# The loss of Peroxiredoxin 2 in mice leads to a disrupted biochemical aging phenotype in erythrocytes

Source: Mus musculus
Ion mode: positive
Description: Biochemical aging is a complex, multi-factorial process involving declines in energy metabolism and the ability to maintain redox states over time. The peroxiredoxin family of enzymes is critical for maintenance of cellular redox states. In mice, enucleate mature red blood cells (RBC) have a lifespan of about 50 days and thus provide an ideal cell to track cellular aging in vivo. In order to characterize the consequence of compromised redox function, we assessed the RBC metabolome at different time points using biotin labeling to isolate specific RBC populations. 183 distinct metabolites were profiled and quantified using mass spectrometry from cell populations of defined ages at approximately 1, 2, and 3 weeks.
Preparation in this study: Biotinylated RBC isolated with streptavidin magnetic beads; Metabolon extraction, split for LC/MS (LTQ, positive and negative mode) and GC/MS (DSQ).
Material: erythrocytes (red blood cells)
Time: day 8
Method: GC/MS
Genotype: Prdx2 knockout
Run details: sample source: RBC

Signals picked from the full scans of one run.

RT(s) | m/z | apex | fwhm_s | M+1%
371 | 53.1 | 7.5e4 | 1 | -
371 | 186.2 | 7.4e4 | 1 | -
371 | 84.6 | 7.3e4 | 2 | -
371 | 88.1 | 7.3e4 | 1 | -
371 | 141.2 | 6.8e4 | 2 | -
371 | 252.0 | 6.2e4 | 2 | -
371 | 142.7 | 6.1e4 | 1 | -
371 | 178.0 | 2.7e5 | 1 | -
371 | 150.0 | 2.7e5 | 1 | -
371 | 102.1 | 2.5e5 | 1 | -
371 | 60.1 | 2.5e5 | 1 | -
371 | 85.1 | 2.2e5 | 1 | -
371 | 254.1 | 2.0e5 | 1 | -
371 | 122.1 | 2.0e5 | 1 | -
371 | 69.0 | 1.9e5 | 6 | -
371 | 203.2 | 1.9e5 | 1 | -
371 | 166.1 | 1.9e5 | 1 | -
371 | 79.0 | 1.9e5 | 1 | -
371 | 113.1 | 1.8e5 | 1 | -
371 | 175.1 | 1.6e5 | 1 | -
371 | 279.7 | 1.5e5 | 1 | -
371 | 271.1 | 1.5e5 | 1 | 20
371 | 164.0 | 1.1e5 | 2 | -
371 | 86.1 | 9.8e4 | 1 | -
371 | 63.1 | 9.7e4 | 1 | -
371 | 307.8 | 9.6e4 | 1 | -
371 | 96.1 | 9.5e4 | 2 | -
371 | 52.0 | 9.4e4 | 1 | -
371 | 83.2 | 8.4e4 | 1 | -
371 | 159.1 | 8.0e4 | 3 | -
371 | 62.1 | 7.5e4 | 1 | -
371 | 202.1 | 7.1e4 | 1 | -
371 | 95.2 | 6.7e4 | 2 | -
371 | 82.3 | 6.3e4 | 1 | -
371 | 237.0 | 6.1e4 | 1 | -
371 | 126.8 | 5.8e4 | 1 | -
372 | 51.1 | 1.1e5 | 1 | -
372 | 170.5 | 7.4e4 | 3 | -
372 | 218.4 | 6.0e4 | 2 | -
372 | 158.1 | 7.2e4 | 1 | -
373 | 144.1 | 1.8e5 | 2 | -
373 | 127.8 | 1.5e5 | 2 | -
373 | 140.8 | 6.5e4 | 1 | -
373 | 68.0 | 5.9e4 | 2 | -
373 | 56.1 | 2.1e5 | 1 | -
373 | 160.8 | 8.1e4 | 1 | -
373 | 143.2 | 7.7e4 | 4 | -
373 | 83.7 | 6.9e4 | 2 | -
373 | 85.1 | 5.7e4 | 1 | -
374 | 128.2 | 2.2e5 | 1 | -
374 | 127.2 | 1.2e5 | 1 | -
374 | 114.1 | 6.2e4 | 1 | -
375 | 189.2 | 5.7e4 | 1 | -
376 | 132.7 | 7.3e4 | 3 | -
376 | 282.2 | 6.0e4 | 2 | -
378 | 206.3 | 9.0e4 | 3 | -
378 | 131.1 | 7.6e4 | 2 | -
378 | 59.0 | 9.6e4 | 2 | -
379 | 146.7 | 2.4e5 | 2 | -
379 | 221.1 | 1.4e5 | 1 | -
379 | 190.5 | 7.4e4 | 2 | -
379 | 188.1 | 1.3e5 | 2 | -
379 | 77.3 | 1.1e5 | 3 | -
379 | 133.0 | 1.1e5 | 1 | -
379 | 189.2 | 6.4e4 | 2 | -
380 | 282.1 | 6.0e4 | 1 | -
381 | 192.1 | 1.0e5 | 4 | -
381 | 76.3 | 7.1e4 | 3 | -
382 | 206.2 | 1.0e5 | 1 | -
383 | 211.1 | 6.0e4 | 1 | -
383 | 96.1 | 7.2e4 | 1 | -
384 | 193.1 | 6.0e4 | 2 | -
384 | 316.3 | 1.8e5 | 1 | 27
384 | 149.2 | 1.2e5 | 1 | -
384 | 266.3 | 8.4e4 | 1 | -
384 | 315.0 | 5.8e4 | 2 | -
385 | 146.1 | 6.5e4 | 4 | -
385 | 151.3 | 6.0e4 | 2 | -
385 | 77.6 | 8.7e4 | 2 | -
385 | 192.6 | 7.8e4 | 2 | -
385 | 117.1 | 7.8e4 | 1 | -
385 | 205.3 | 5.7e4 | 2 | -
385 | 132.6 | 7.3e4 | 2 | -
385 | 170.3 | 5.9e4 | 1 | -
386 | 216.2 | 1.4e5 | 1 | 25
386 | 140.3 | 1.4e5 | 1 | -
386 | 141.1 | 1.4e5 | 1 | -
386 | 71.2 | 7.5e4 | 3 | -
386 | 59.1 | 7.2e4 | 1 | -
386 | 100.1 | 6.9e4 | 1 | -
386 | 58.1 | 6.3e4 | 3 | -
386 | 72.1 | 2.2e5 | 2 | -
386 | 66.0 | 8.7e4 | 2 | -
386 | 131.1 | 7.7e4 | 2 | -
386 | 206.2 | 6.1e4 | 4 | -
386 | 148.1 | 1.0e5 | 2 | -
387 | 146.6 | 1.2e5 | 2 | -
387 | 72.5 | 2.2e5 | 2 | -
387 | 98.2 | 1.9e5 | 1 | -
387 | 112.2 | 1.5e5 | 2 | -
387 | 69.1 | 1.2e5 | 2 | -
387 | 224.2 | 1.1e5 | 1 | -
387 | 111.4 | 7.1e4 | 1 | -
387 | 95.4 | 6.9e4 | 2 | -
387 | 112.1 | 2.2e5 | 2 | -
387 | 56.0 | 1.5e5 | 1 | -
387 | 341.1 | 1.2e5 | 3 | -
387 | 70.2 | 1.1e5 | 1 | -
387 | 68.5 | 8.3e4 | 2 | -
387 | 96.1 | 7.5e4 | 2 | -
388 | 188.2 | 1.0e5 | 3 | -
388 | 193.1 | 6.6e4 | 1 | -
389 | 205.9 | 6.5e4 | 1 | -
389 | 149.3 | 8.9e4 | 3 | -
389 | 174.3 | 1.5e5 | 2 | -
389 | 248.2 | 5.9e4 | 1 | -
390 | 133.1 | 8.3e4 | 2 | -
390 | 175.3 | 5.7e4 | 1 | -
390 | 206.3 | 9.0e4 | 2 | -
391 | 76.1 | 1.1e5 | 3 | -
392 | 133.1 | 8.8e4 | 6 | -
392 | 188.0 | 6.6e4 | 2 | -
392 | 282.0 | 6.3e4 | 2 | -
392 | 96.0 | 9.9e4 | 2 | -
392 | 56.1 | 7.5e4 | 2 | -
392 | 283.2 | 6.6e4 | 1 | -
392 | 282.2 | 6.4e4 | 2 | -
394 | 206.3 | 6.8e4 | 5 | -
394 | 120.1 | 7.2e4 | 5 | -
394 | 77.2 | 1.2e5 | 2 | -
394 | 145.0 | 8.0e4 | 3 | -
395 | 147.9 | 9.2e4 | 2 | -
395 | 68.9 | 8.2e4 | 3 | -
395 | 208.1 | 1.5e5 | 10 | -
395 | 131.2 | 9.6e4 | 2 | -
395 | 72.2 | 1.4e5 | 3 | -
396 | 66.1 | 7.5e4 | 2 | -
396 | 96.0 | 7.4e4 | 2 | -
397 | 188.2 | 8.0e4 | 2 | -
398 | 299.4 | 6.0e4 | 3 | -
398 | 146.4 | 1.0e5 | 2 | -
398 | 193.3 | 6.1e4 | 3 | -
399 | 143.2 | 6.5e4 | 2 | -
399 | 466.3 | 6.4e4 | 1 | -
399 | 131.1 | 6.1e4 | 3 | -
399 | 68.8 | 1.0e5 | 3 | -
399 | 206.3 | 6.0e4 | 2 | -
400 | 96.0 | 8.1e4 | 6 | -
401 | 131.3 | 5.8e4 | 2 | -
401 | 188.0 | 8.0e4 | 1 | -
401 | 148.8 | 6.6e4 | 2 | -
402 | 132.9 | 7.3e4 | 2 | -
402 | 146.3 | 6.1e4 | 3 | -
402 | 205.2 | 7.5e4 | 3 | -
403 | 299.1 | 7.6e4 | 1 | -
403 | 133.3 | 7.0e4 | 2 | -
403 | 78.1 | 6.2e4 | 1 | -
404 | 192.1 | 8.0e4 | 4 | -
404 | 193.1 | 7.0e4 | 5 | 24
404 | 221.3 | 7.4e4 | 2 | -
405 | 208.2 | 2.4e5 | 3 | -
405 | 410.2 | 1.2e5 | 2 | 39
405 | 225.1 | 7.5e4 | 2 | -
405 | 209.1 | 1.8e5 | 3 | -
405 | 191.1 | 1.8e5 | 1 | -
405 | 281.2 | 1.4e5 | 1 | -
405 | 279.0 | 1.1e5 | 2 | -
405 | 168.2 | 7.5e4 | 1 | -
405 | 159.8 | 6.5e4 | 1 | -
405 | 210.2 | 6.4e4 | 1 | -
405 | 211.1 | 6.2e4 | 1 | -
405 | 145.5 | 5.9e4 | 2 | -
405 | 280.2 | 5.8e4 | 1 | -
405 | 295.2 | 2.4e5 | 3 | 30
405 | 410.0 | 9.2e4 | 2 | -
405 | 59.1 | 7.8e4 | 3 | -
405 | 205.2 | 7.6e4 | 3 | -
405 | 131.2 | 7.3e4 | 1 | -
405 | 189.4 | 7.2e4 | 3 | -
406 | 69.8 | 1.2e5 | 1 | -
406 | 282.1 | 7.5e4 | 4 | -
406 | 279.3 | 1.0e5 | 1 | -
406 | 298.0 | 6.8e4 | 2 | -
406 | 71.2 | 6.6e4 | 3 | -
406 | 74.1 | 2.0e5 | 3 | -
406 | 206.2 | 1.2e5 | 3 | -
406 | 167.9 | 1.1e5 | 2 | 17
406 | 300.3 | 1.0e5 | 1 | -
406 | 100.1 | 8.2e4 | 2 | -
406 | 297.3 | 8.0e4 | 2 | -
406 | 248.2 | 6.1e4 | 2 | -
406 | 299.2 | 1.4e5 | 4 | -
406 | 145.1 | 7.0e4 | 2 | -
407 | 186.2 | 2.4e5 | 1 | -
407 | 70.2 | 1.5e5 | 1 | -
407 | 116.0 | 1.0e5 | 2 | -
407 | 117.1 | 1.0e5 | 1 | -
407 | 187.2 | 7.0e4 | 1 | -
407 | 98.2 | 6.9e4 | 1 | -
407 | 56.1 | 8.8e4 | 1 | -
